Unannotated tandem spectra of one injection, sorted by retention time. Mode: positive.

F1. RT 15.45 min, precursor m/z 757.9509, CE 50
      m/z    Height
===================
  110.071       999
   86.096       500
   84.081       461
  129.102       340
  120.080       275

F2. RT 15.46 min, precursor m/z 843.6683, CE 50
      m/z    Height
===================
  515.686       999
  790.879       975
  467.187       914
  477.872       886

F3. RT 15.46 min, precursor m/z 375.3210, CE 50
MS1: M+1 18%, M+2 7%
      m/z    Height
===================
   90.554       999
   92.689       976
  109.625       946
  115.281       884
   58.311       882
  115.055       845
   76.523       833

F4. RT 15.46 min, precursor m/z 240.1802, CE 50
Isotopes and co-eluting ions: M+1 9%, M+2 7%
      m/z    Height
===================
   84.224       999
   55.750       982
  158.571       969
   56.588       949
  112.175       882
   57.927       864
   88.417       860
   94.251       854
   54.006       812
   76.450       798

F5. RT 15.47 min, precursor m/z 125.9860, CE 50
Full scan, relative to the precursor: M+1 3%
      m/z    Height
===================
  108.044       999
   84.960       464
   55.184       433
   52.282       417

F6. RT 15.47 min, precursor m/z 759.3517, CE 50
      m/z    Height
===================
  463.061       999
  474.804       874
  569.006       868

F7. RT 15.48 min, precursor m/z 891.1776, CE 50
      m/z    Height
===================
  767.449       999

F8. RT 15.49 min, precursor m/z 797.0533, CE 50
      m/z    Height
===================
  654.365       999
  741.740       982

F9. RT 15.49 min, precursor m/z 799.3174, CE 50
      m/z    Height
===================
  799.115       999
  799.329       864
 2273.544       752
 1100.797       738
 1651.050       716

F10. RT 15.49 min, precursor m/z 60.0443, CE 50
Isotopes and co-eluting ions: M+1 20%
      m/z    Height
===================
   60.044       999
   43.018       380
   42.034        22

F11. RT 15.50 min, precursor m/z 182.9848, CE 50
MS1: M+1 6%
      m/z    Height
===================
  113.963       999
   89.251       585
   65.895       483
   79.579       470

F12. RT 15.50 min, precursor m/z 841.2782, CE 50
      m/z    Height
===================
  654.355       999
  767.449       571
  813.436       551
  490.013       523
  719.910       480

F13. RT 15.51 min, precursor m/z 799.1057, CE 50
      m/z    Height
===================
  767.440       999
  710.366       848

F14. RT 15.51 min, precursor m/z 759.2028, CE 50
      m/z    Height
===================
  599.647       999

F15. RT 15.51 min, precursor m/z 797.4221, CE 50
      m/z    Height
===================
  654.360       999

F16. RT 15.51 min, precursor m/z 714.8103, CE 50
      m/z    Height
===================
 1496.609       999
 3127.885       910
  837.620       865

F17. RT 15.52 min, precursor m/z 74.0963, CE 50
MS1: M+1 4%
      m/z    Height
===================
   74.096       999
   46.065       108

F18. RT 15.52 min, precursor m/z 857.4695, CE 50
      m/z    Height
===================
  851.675       999

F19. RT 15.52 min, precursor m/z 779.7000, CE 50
      m/z    Height
===================
  518.372       999
  628.754       947
  725.952       874

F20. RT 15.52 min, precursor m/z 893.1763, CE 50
      m/z    Height
===================
  654.354       999
  891.410       720

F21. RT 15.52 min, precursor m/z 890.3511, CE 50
      m/z    Height
===================
  654.364       999
  767.440       785
  696.399       510
  601.349       488

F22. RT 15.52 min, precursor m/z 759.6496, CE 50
      m/z    Height
===================
  760.047       999
  957.088       734
 1292.655       678

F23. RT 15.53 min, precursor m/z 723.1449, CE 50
      m/z    Height
===================
  445.603       999

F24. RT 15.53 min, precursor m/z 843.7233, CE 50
      m/z    Height
===================
  654.359       999
  472.686       661
  442.748       616
  739.671       595

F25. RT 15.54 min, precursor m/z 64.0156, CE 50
      m/z    Height
===================
   41.099       999

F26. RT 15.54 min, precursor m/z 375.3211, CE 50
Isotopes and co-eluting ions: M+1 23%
      m/z    Height
===================
   94.082       999
  260.914       953
  247.010       870
  103.001       835

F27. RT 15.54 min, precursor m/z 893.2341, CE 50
      m/z    Height
===================
  519.083       999

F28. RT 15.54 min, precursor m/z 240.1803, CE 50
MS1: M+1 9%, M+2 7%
      m/z    Height
===================
  161.062       999
  179.970       930
   56.011       917
  170.841       901

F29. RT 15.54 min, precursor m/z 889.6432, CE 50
      m/z    Height
===================
  110.071       999
  120.081       313
  280.778       292
  439.424       287
  509.785       282
  227.977       254
  379.345       251

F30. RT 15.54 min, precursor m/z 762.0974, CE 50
      m/z    Height
===================
  110.072       999
   84.081       566
   86.097       517
  178.189       450
  357.736       410
  170.037       400

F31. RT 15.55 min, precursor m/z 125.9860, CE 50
      m/z    Height
===================
  108.045       999
   84.960       937
   56.917       406

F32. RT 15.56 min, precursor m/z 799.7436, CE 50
      m/z    Height
===================
  654.361       999

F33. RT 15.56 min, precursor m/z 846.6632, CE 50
      m/z    Height
===================
  695.064       999

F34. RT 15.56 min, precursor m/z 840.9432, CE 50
      m/z    Height
===================
  678.473       999

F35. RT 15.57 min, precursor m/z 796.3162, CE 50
      m/z    Height
===================
  110.071       999
   84.081       613
  129.103       363
   86.097       305

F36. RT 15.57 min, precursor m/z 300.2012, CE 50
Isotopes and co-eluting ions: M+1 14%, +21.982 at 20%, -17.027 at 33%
      m/z    Height
===================
  220.718       999
  230.448       973
   61.241       891
   95.652       862
  113.042       835
   57.405       833
  169.278       775

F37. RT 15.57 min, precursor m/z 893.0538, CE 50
      m/z    Height
===================
  891.537       999
  414.503       808

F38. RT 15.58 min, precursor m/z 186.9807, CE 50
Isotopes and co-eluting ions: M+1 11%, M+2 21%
      m/z    Height
===================
  119.976       999
   73.047       356
  118.967       355
  167.015       352
  155.077       334
  136.158       326

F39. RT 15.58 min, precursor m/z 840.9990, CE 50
      m/z    Height
===================
  841.012       999
  495.754       548
  514.669       540

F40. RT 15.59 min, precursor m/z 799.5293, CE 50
      m/z    Height
===================
  466.444       999

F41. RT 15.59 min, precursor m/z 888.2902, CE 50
      m/z    Height
===================
  110.072       999
  758.485       642
  251.278       633
  259.964       619

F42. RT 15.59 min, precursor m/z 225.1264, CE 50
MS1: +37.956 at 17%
      m/z    Height
===================
   58.065       999
  168.068       739
  129.582       727
   53.853       665
   63.836       659
  225.129       596
   70.420       563

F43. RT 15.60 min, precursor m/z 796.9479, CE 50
      m/z    Height
===================
  767.462       999

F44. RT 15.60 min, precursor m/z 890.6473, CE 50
      m/z    Height
===================
  767.444       999
  654.366       502
  655.357       387
  814.418       379
  479.276       377
  712.910       365
  821.479       341

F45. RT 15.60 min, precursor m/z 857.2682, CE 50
      m/z    Height
===================
  725.931       999
  410.314       475

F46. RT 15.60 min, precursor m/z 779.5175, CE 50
      m/z    Height
===================
  441.124       999
  570.692       869

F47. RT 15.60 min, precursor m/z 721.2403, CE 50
      m/z    Height
===================
  110.071       999
  228.430       899
   86.096       830
   84.081       812
   97.786       504

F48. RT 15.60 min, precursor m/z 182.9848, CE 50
      m/z    Height
===================
  113.964       999
  163.848       715
   43.188       637

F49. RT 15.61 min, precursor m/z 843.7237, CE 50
      m/z    Height
===================
  767.436       999
  408.802       882
  827.196       831
  467.004       693

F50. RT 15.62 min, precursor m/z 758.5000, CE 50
      m/z    Height
===================
  110.072       999
   84.081       485
  120.081       400
   86.096       397
   95.953       349
  121.951       334
  486.103       310
  378.717       308
  129.103       298
   94.127       290
  311.111       284

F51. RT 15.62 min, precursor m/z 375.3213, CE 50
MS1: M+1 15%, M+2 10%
      m/z    Height
===================
  157.912       999
  344.873       842
  346.740       746
   60.073       695

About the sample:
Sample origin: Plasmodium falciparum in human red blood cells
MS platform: Thermo Orbitrap Exploris 240
Sample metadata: material: red blood cells; health: infected; strain: PfD7-GFP; time: 12 h; dose: 41 µM; chromatography: HILIC; Atlantis Premier BEH Z-HILIC (100 x 2.1mm, 1.7um)
Project: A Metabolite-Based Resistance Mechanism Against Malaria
